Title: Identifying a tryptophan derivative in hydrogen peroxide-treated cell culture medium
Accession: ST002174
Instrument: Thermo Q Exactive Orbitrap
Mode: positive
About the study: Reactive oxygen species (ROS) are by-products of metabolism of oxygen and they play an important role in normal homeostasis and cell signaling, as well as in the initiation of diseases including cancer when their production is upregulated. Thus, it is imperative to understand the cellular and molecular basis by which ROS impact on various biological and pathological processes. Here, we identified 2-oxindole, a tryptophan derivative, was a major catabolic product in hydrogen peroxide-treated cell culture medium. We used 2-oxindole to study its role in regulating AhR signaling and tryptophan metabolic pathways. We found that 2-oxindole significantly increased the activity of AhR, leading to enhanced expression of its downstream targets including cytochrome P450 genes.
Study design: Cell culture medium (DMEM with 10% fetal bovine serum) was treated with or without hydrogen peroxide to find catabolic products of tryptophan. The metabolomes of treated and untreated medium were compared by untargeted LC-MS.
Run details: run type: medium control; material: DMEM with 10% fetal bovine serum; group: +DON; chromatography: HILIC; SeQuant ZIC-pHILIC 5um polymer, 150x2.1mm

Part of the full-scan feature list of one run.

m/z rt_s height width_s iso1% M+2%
218.153 184 1.7e5 16 - -
508.375 184 1.7e5 19 - -
257.057 184 1.5e5 9 - -
175.148 184 1.3e5 22 - -
200.164 186 4.4e5 16 - -
317.188 186 3.1e5 14 - -
213.101 186 3.0e5 12 - -
311.232 186 2.9e5 14 - -
510.354 186 2.7e5 21 - -
494.323 186 2.7e5 17 - -
482.359 186 2.5e5 17 - -
449.384 186 2.2e5 9 - -
304.180 186 1.9e5 16 - -
267.158 186 1.9e5 20 - -
149.060 186 1.6e5 9 - -
211.096 186 1.5e5 9 - -
242.174 186 1.4e5 21 - -
216.138 186 1.4e5 16 - -
258.278 186 1.4e5 9 - -
224.127 186 1.3e5 16 - -
268.211 186 1.3e5 9 - -
310.103 186 1.3e5 12 - -
608.384 186 1.3e5 12 - -
546.353 186 1.2e5 19 - -
281.159 186 1.1e5 10 - -
562.342 186 1.0e5 15 - -
274.200 186 1.0e5 11 - -
256.190 186 1.0e5 10 - -
584.427 186 9.8e4 15 - -
315.227 186 8.2e4 7 - -
123.081 187 3.8e5 21 - -
314.216 187 3.5e5 12 - -
270.111 187 2.5e5 13 - -
225.257 187 2.4e5 12 - -
564.358 187 2.3e5 13 - -
211.132 187 2.2e5 27 - -
219.061 187 2.1e5 9 - -
360.977 187 2.0e5 24 - -
187.144 187 2.0e5 12 - -
371.325 187 1.8e5 15 - -
